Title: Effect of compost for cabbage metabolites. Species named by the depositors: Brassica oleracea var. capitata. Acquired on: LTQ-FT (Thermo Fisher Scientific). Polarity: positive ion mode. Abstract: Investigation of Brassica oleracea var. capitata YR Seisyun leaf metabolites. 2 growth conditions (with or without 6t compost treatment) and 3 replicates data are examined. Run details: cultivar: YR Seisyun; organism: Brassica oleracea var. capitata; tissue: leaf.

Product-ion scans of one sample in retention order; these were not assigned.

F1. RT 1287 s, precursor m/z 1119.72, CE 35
strong (>30%): 471.38 669.29 784.53 794.50 866.63 888.91 954.49 1039.63 1040.56 1101.69
medium (5-30%): 461.04 792.57 847.28 986.28

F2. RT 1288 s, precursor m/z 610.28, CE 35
strong (>30%): 397.19 448.17
medium (5-30%): 195.14 236.18 365.25 368.18 398.19 436.10 449.20 577.26 578.35
weak (<5%): 366.17

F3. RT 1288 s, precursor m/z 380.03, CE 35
strong (>30%): 311.89

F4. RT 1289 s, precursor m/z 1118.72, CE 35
strong (>30%): 706.34 759.29 908.68 989.26 1011.53
medium (5-30%): 665.38 883.47 956.50 1054.33

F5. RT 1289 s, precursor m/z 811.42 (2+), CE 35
strong (>30%): 680.12 736.60
medium (5-30%): 666.13 680.86 722.35 723.03 737.52 788.14 793.13 801.65 1065.54 1164.57 1165.53 1221.58

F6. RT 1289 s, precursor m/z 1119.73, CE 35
strong (>30%): 460.52 590.20 946.51 957.95 1055.64 1069.06 1101.15
medium (5-30%): 568.22 641.29 768.33 769.09 951.69

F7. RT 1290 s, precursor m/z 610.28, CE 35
strong (>30%): 397.28 448.20
medium (5-30%): 195.08 236.18 365.21 368.17 398.28 436.10 449.24 577.27 578.29
weak (<5%): 366.25

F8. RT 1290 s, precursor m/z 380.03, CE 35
strong (>30%): 311.97

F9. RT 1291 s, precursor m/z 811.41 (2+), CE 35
strong (>30%): 680.15 736.71
medium (5-30%): 666.21 680.97 722.75 723.39 737.44 788.15 788.90 793.46 1164.49 1165.55 1166.52 1221.70

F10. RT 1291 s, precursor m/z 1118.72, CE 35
strong (>30%): 794.22 927.45 966.18 989.52 1063.40 1091.67
medium (5-30%): 528.54 652.37 762.25 894.24 907.23

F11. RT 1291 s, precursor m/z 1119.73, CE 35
strong (>30%): 571.33 602.51 1006.95 1055.53 1083.16
medium (5-30%): 633.29 668.34

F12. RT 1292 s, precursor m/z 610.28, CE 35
strong (>30%): 397.28 398.24 448.24 449.24
medium (5-30%): 195.16 236.23 365.30 366.34 368.17 436.11 577.27 578.29
weak (<5%): 437.24
